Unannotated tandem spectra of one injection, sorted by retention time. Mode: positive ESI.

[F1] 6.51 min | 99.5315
ions <- data.frame(mz = c(79.017, 88.001, 88.024, 88.910, 90.880, 97.029, 97.113),
  intensity = c(16, 19, 100, 8, 3, 85, 4))

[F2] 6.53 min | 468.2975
ions <- data.frame(mz = c(191.126, 211.213, 233.075, 235.154, 243.110, 246.075, 264.844, 292.121, 292.905, 299.770, 304.873, 333.144, 334.846, 335.380, 346.694, 348.875, 360.862, 376.814, 388.694, 412.825, 416.009, 426.194, 428.844, 440.872, 441.496, 447.848, 448.818, 448.861, 450.857, 457.306, 465.292, 465.324, 465.796, 466.239, 466.290, 468.297),
  intensity = c(11, 10, 11, 11, 9, 10, 14, 10, 16, 12, 11, 10, 11, 8, 14, 12, 9, 23, 8, 8, 13, 9, 14, 8, 10, 11, 13, 10, 9, 12, 12, 15, 31, 7, 31, 100))

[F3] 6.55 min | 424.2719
ions <- data.frame(mz = c(83.087, 133.099, 162.128, 220.934, 227.135, 232.928, 240.922, 246.234, 248.936, 271.086, 271.140, 273.888, 274.153, 279.160, 289.140, 302.871, 307.899, 310.923, 321.117, 324.324, 340.389, 352.217, 367.841, 376.325, 389.857, 396.837, 398.957, 399.363, 401.472, 402.261, 405.165, 407.184, 421.275, 421.775, 424.271),
  intensity = c(24, 18, 15, 9, 13, 17, 15, 20, 11, 15, 33, 14, 24, 16, 18, 19, 24, 16, 12, 28, 28, 24, 21, 10, 23, 13, 8, 26, 34, 16, 17, 24, 19, 25, 100))

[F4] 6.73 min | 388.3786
ions <- data.frame(mz = c(91.058, 135.115, 136.097, 157.097, 189.075, 245.067, 256.882, 287.912, 290.971, 292.863, 293.358, 295.174, 299.068, 301.148, 306.843, 310.350, 324.335, 325.328, 326.339, 327.347, 328.360, 329.226, 330.331, 333.851, 340.345, 341.373, 366.868, 368.385, 369.391, 369.877, 370.878, 374.034, 386.223, 386.353, 386.400, 388.379),
  intensity = c(5, 4, 3, 3, 5, 3, 4, 2, 6, 4, 4, 4, 3, 4, 5, 9, 4, 2, 5, 12, 8, 3, 3, 3, 3, 4, 7, 13, 4, 5, 6, 8, 2, 5, 74, 100))

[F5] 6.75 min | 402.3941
ions <- data.frame(mz = c(96.079, 129.018, 150.108, 213.077, 217.033, 239.090, 243.175, 246.124, 259.153, 268.260, 273.160, 279.085, 283.258, 293.180, 297.294, 299.192, 299.307, 308.903, 326.338, 326.918, 327.910, 340.358, 340.396, 341.356, 343.180, 343.336, 344.342, 353.363, 354.357, 357.223, 358.887, 367.221, 368.832, 371.936, 383.849, 402.393),
  intensity = c(3, 3, 3, 3, 2, 3, 2, 2, 3, 8, 3, 2, 2, 2, 3, 2, 2, 2, 2, 2, 2, 24, 3, 10, 2, 2, 2, 2, 2, 2, 3, 2, 3, 3, 2, 100))

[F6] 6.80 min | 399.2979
ions <- data.frame(mz = c(87.049, 105.069, 183.125, 187.912, 197.086, 214.929, 230.178, 233.113, 262.925, 263.917, 268.263, 268.706, 272.879, 274.880, 280.925, 283.900, 287.092, 306.725, 311.296, 326.336, 332.919, 339.267, 340.179, 340.268, 340.356, 341.270, 354.890, 358.253, 362.862, 369.059, 371.242, 379.214, 380.177, 399.300),
  intensity = c(9, 10, 11, 8, 10, 13, 8, 7, 10, 5, 24, 4, 6, 8, 6, 10, 9, 3, 16, 7, 8, 100, 6, 29, 48, 6, 9, 8, 8, 7, 10, 5, 14, 29))

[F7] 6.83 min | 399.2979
ions <- data.frame(mz = c(102.092, 119.086, 133.107, 149.023, 175.108, 177.114, 186.988, 238.863, 247.870, 255.210, 260.877, 268.093, 268.167, 268.262, 269.246, 289.133, 290.889, 292.200, 293.318, 294.091, 298.324, 311.291, 312.164, 312.304, 324.326, 332.386, 339.218, 339.270, 340.358, 345.904, 369.194, 371.903, 391.160, 396.772, 397.232, 399.302),
  intensity = c(28, 33, 26, 23, 16, 20, 20, 29, 24, 20, 21, 20, 14, 80, 23, 15, 22, 18, 33, 20, 25, 9, 12, 25, 13, 32, 40, 46, 100, 22, 13, 22, 29, 23, 22, 35))

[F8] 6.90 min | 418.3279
ions <- data.frame(mz = c(175.893, 187.045, 191.174, 217.074, 226.095, 263.081, 270.073, 277.094, 283.262, 294.358, 307.255, 307.862, 327.282, 334.900, 336.170, 338.880, 339.069, 341.409, 346.276, 370.871, 397.380, 398.859, 400.206, 401.821, 403.334, 412.174, 414.312, 415.678, 416.216, 416.271, 418.329),
  intensity = c(2, 6, 4, 3, 6, 8, 11, 5, 13, 5, 4, 2, 5, 5, 6, 4, 7, 1, 1, 5, 1, 7, 6, 2, 3, 4, 8, 3, 6, 8, 100))

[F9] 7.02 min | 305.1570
ions <- data.frame(mz = c(149.130, 237.064, 282.184, 305.157),
  intensity = c(6, 5, 6, 100))

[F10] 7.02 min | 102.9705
ions <- data.frame(mz = c(84.960, 88.023, 89.857, 102.969),
  intensity = c(92, 100, 16, 31))

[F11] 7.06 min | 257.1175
ions <- data.frame(mz = c(179.999, 185.014, 186.054, 195.055, 197.005, 207.014, 208.052, 210.007, 212.051, 212.141, 218.047, 221.037, 225.006, 226.074, 235.047, 237.100, 237.128, 238.069, 239.083, 243.046, 244.085, 245.772, 246.111, 248.110, 254.070, 255.117, 257.121),
  intensity = c(25, 20, 32, 46, 27, 23, 21, 19, 21, 25, 27, 30, 23, 45, 20, 22, 28, 46, 18, 70, 27, 18, 24, 49, 100, 21, 82))

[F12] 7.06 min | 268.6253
ions <- data.frame(mz = c(141.983, 159.039, 168.042, 186.033, 197.053, 204.036, 210.009, 213.147, 215.061, 220.063, 220.082, 222.040, 224.048, 238.079, 240.998, 244.083, 245.749, 248.112, 248.240, 255.116, 256.089, 257.115),
  intensity = c(25, 25, 35, 26, 28, 29, 23, 29, 34, 64, 28, 25, 32, 100, 25, 59, 43, 66, 26, 59, 39, 69))

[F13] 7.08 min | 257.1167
ions <- data.frame(mz = c(102.089, 149.013, 150.028, 157.047, 186.020, 188.116, 195.059, 216.066, 220.076, 226.065, 233.945, 237.103, 238.078, 238.225, 240.014, 240.042, 244.089, 246.115, 248.110, 248.194, 254.076, 255.115),
  intensity = c(54, 52, 45, 38, 46, 94, 50, 76, 57, 34, 37, 58, 42, 66, 46, 42, 49, 39, 100, 72, 45, 68))

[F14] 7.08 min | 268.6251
ions <- data.frame(mz = c(86.104, 153.025, 169.027, 191.029, 192.990, 216.178, 216.945, 220.066, 221.035, 226.076, 229.074, 236.065, 236.773, 238.076, 239.161, 239.184, 243.039, 246.121, 248.061, 248.120, 248.942, 250.936, 254.072, 255.028, 256.125, 257.117, 258.103),
  intensity = c(29, 32, 25, 20, 21, 39, 20, 68, 17, 28, 37, 27, 26, 100, 20, 25, 19, 35, 21, 43, 31, 57, 17, 20, 65, 75, 20))

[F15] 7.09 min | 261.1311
ions <- data.frame(mz = c(186.050, 190.018, 193.925, 217.081, 220.906, 237.107, 239.076, 242.949, 243.014, 244.116, 245.116, 254.065, 256.082, 258.971, 261.131),
  intensity = c(2, 4, 3, 2, 2, 3, 5, 3, 3, 3, 3, 3, 2, 2, 100))

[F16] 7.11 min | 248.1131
ions <- data.frame(mz = c(124.092, 131.005, 147.061, 150.015, 185.126, 193.942, 194.133, 212.149, 221.150, 230.013, 236.059),
  intensity = c(42, 34, 33, 13, 27, 46, 100, 52, 34, 34, 30))

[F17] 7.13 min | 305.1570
ions <- data.frame(mz = c(163.151, 247.080, 303.212, 305.158),
  intensity = c(4, 3, 2, 100))

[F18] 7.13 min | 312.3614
ions <- data.frame(mz = c(117.069, 161.053, 211.105, 245.102, 249.116, 261.903, 263.812, 265.095, 265.756, 265.863, 293.071, 301.918, 312.364),
  intensity = c(7, 5, 5, 5, 4, 3, 3, 2, 2, 3, 3, 4, 100))

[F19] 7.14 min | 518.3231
ions <- data.frame(mz = c(87.048, 95.087, 124.119, 133.085, 161.120, 177.111, 221.074, 227.199, 237.169, 247.123, 248.932, 252.087, 255.232, 255.976, 256.240, 261.907, 263.111, 270.130, 283.267, 286.847, 292.898, 319.930, 322.663, 325.012, 365.153, 377.210, 379.186, 381.705, 395.486, 398.953, 507.488, 508.792, 515.368, 518.325),
  intensity = c(7, 8, 7, 8, 7, 15, 8, 8, 12, 9, 9, 8, 34, 9, 29, 7, 8, 6, 8, 11, 9, 10, 11, 10, 10, 7, 8, 12, 9, 10, 25, 7, 11, 100))

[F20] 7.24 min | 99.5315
ions <- data.frame(mz = c(79.019, 88.025, 97.031),
  intensity = c(100, 70, 20))

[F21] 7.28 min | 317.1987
ions <- data.frame(mz = c(106.040, 149.060, 167.065, 189.081, 198.079, 203.920, 207.060, 221.067, 233.068, 263.083, 264.894, 273.175, 281.089, 283.266, 284.262, 290.096, 299.189, 307.105, 307.682, 308.731, 312.197, 317.196),
  intensity = c(8, 8, 9, 6, 11, 7, 12, 4, 8, 14, 5, 15, 6, 18, 12, 14, 6, 8, 4, 3, 6, 100))

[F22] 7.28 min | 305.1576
ions <- data.frame(mz = c(169.018, 183.076, 197.035, 285.691, 286.273, 287.170, 303.202, 303.232, 305.157),
  intensity = c(3, 4, 5, 9, 4, 2, 6, 3, 100))

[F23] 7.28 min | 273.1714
ions <- data.frame(mz = c(143.002, 154.059, 160.019, 189.039, 221.148, 237.057, 241.151, 250.952, 254.966, 255.001, 273.171),
  intensity = c(13, 55, 13, 7, 25, 13, 22, 14, 13, 4, 100))

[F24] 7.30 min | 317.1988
ions <- data.frame(mz = c(145.017, 167.066, 198.083, 211.060, 233.108, 237.068, 263.081, 273.217, 282.178, 283.270, 286.182, 296.789, 305.117, 307.721, 315.166, 317.197),
  intensity = c(11, 11, 16, 7, 12, 7, 5, 8, 5, 15, 14, 9, 10, 4, 15, 100))

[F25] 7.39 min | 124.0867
ions <- data.frame(mz = c(83.064, 124.087),
  intensity = c(8, 100))

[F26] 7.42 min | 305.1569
ions <- data.frame(mz = c(149.985, 173.027, 305.158),
  intensity = c(1, 5, 100))

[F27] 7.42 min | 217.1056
ions <- data.frame(mz = c(135.117, 181.944, 199.965, 200.923, 217.105),
  intensity = c(9, 6, 14, 11, 100))

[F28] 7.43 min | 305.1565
ions <- data.frame(mz = c(115.079, 239.934, 303.146, 303.330, 305.157),
  intensity = c(4, 5, 3, 2, 100))

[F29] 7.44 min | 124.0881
ions <- data.frame(mz = c(123.090, 124.044, 124.088, 124.444),
  intensity = c(15, 10, 100, 4))

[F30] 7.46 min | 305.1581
ions <- data.frame(mz = c(185.903, 222.888, 256.154, 259.125, 298.965, 303.177, 305.157),
  intensity = c(7, 8, 9, 4, 5, 4, 100))

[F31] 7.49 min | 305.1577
ions <- data.frame(mz = c(178.900, 236.995, 243.099, 256.092, 285.206, 303.144, 305.156),
  intensity = c(3, 4, 3, 3, 3, 3, 100))

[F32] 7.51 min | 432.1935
ions <- data.frame(mz = c(135.119, 149.030, 173.040, 174.051, 225.075, 242.038, 249.081, 251.053, 252.064, 266.037, 266.082, 272.889, 274.023, 274.067, 275.064, 276.936, 284.177, 286.026, 296.290, 297.293, 300.051, 300.888, 301.048, 302.072, 303.043, 314.841, 330.088, 331.058, 334.848, 369.873, 388.866, 397.251, 410.846, 422.854, 429.252, 432.193),
  intensity = c(6, 9, 4, 6, 5, 6, 6, 6, 7, 6, 6, 6, 8, 17, 4, 5, 5, 10, 10, 12, 6, 9, 7, 5, 5, 10, 11, 6, 5, 5, 5, 5, 5, 5, 8, 100))

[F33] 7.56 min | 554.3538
ions <- data.frame(mz = c(311.296, 331.209, 346.815, 349.267, 380.891, 443.400, 467.360, 474.801, 483.223, 516.797, 517.777, 530.121, 534.376, 534.768, 537.403, 538.503, 538.992, 545.511, 551.348, 551.615, 551.655, 554.350),
  intensity = c(46, 47, 39, 24, 44, 29, 35, 8, 17, 38, 21, 50, 37, 16, 29, 27, 31, 30, 21, 41, 34, 100))

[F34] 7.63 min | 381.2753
ions <- data.frame(mz = c(251.079, 261.072, 311.341, 315.914, 331.210, 333.894, 363.304, 364.309, 372.197, 379.203, 379.276, 381.276),
  intensity = c(14, 10, 9, 13, 8, 10, 21, 7, 14, 8, 11, 100))

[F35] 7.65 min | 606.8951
ions <- data.frame(mz = c(81.069, 85.064, 118.096, 133.090, 195.121, 211.057, 237.131, 297.138, 300.196, 339.302, 347.141, 416.852, 430.810, 435.186, 443.796, 453.715, 455.227, 460.816, 527.218, 544.135, 548.423, 566.362, 568.373, 588.825, 589.377, 592.446, 593.014, 593.431, 599.335, 601.051, 603.927, 604.368, 604.433, 604.890, 605.378, 606.900),
  intensity = c(16, 28, 29, 55, 25, 23, 32, 27, 29, 20, 26, 16, 21, 18, 15, 29, 21, 19, 18, 21, 19, 19, 18, 18, 16, 25, 22, 23, 16, 28, 31, 17, 20, 21, 40, 100))

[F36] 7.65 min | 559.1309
ions <- data.frame(mz = c(83.086, 86.104, 97.106, 133.087, 157.017, 183.063, 228.188, 257.073, 270.237, 311.295, 313.312, 327.199, 354.801, 378.217, 421.246, 475.008, 482.272, 485.803, 506.279, 522.778, 540.504, 548.890, 557.410),
  intensity = c(62, 49, 79, 35, 75, 66, 70, 35, 34, 72, 60, 45, 47, 34, 57, 47, 53, 49, 61, 47, 58, 47, 100))

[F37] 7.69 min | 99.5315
ions <- data.frame(mz = c(79.030, 79.519, 88.026, 88.524, 97.981, 99.530),
  intensity = c(36, 48, 100, 29, 24, 42))

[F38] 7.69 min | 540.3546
ions <- data.frame(mz = c(133.090, 171.135, 177.114, 225.031, 228.127, 254.153, 270.797, 280.106, 287.147, 312.160, 332.175, 337.278, 379.745, 404.487, 408.953, 426.245, 431.705, 461.303, 465.308, 466.779, 481.293, 491.276, 502.932, 503.970, 507.494, 520.352, 527.445, 529.922, 538.342, 538.826, 540.358),
  intensity = c(9, 9, 13, 8, 6, 12, 12, 8, 7, 5, 7, 6, 7, 7, 6, 5, 5, 4, 5, 4, 7, 5, 4, 6, 8, 5, 4, 8, 7, 13, 100))

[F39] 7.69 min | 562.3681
ions <- data.frame(mz = c(232.057, 254.868, 278.125, 309.282, 309.889, 310.922, 348.095, 353.344, 393.231, 468.837, 498.801, 499.787, 511.296, 514.838, 517.329, 520.375, 542.791, 544.823, 559.556, 560.090, 560.390, 560.852, 562.365),
  intensity = c(10, 19, 17, 29, 23, 21, 10, 6, 22, 10, 13, 10, 6, 16, 19, 13, 14, 9, 6, 12, 2, 13, 100))

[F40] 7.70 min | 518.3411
ions <- data.frame(mz = c(86.096, 95.011, 177.110, 239.159, 284.270, 309.276, 328.192, 363.154, 367.324, 375.189, 445.319, 450.813, 454.918, 463.395, 464.741, 482.820, 492.318, 498.514, 502.260, 507.496, 507.574, 515.331, 515.837, 516.120, 516.283, 516.357, 516.837, 518.346),
  intensity = c(19, 16, 33, 15, 13, 16, 13, 16, 13, 14, 12, 7, 7, 8, 11, 15, 11, 9, 12, 18, 8, 17, 10, 9, 14, 19, 23, 100))

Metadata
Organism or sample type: Homo sapiens
Mass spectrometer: maXis
This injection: clinical group: healthy; extract: ethanol-water 1:1; material: facial skin swab; method: C18 reverse phase, ESI positive, maXis
Study: Shiseido skin samples
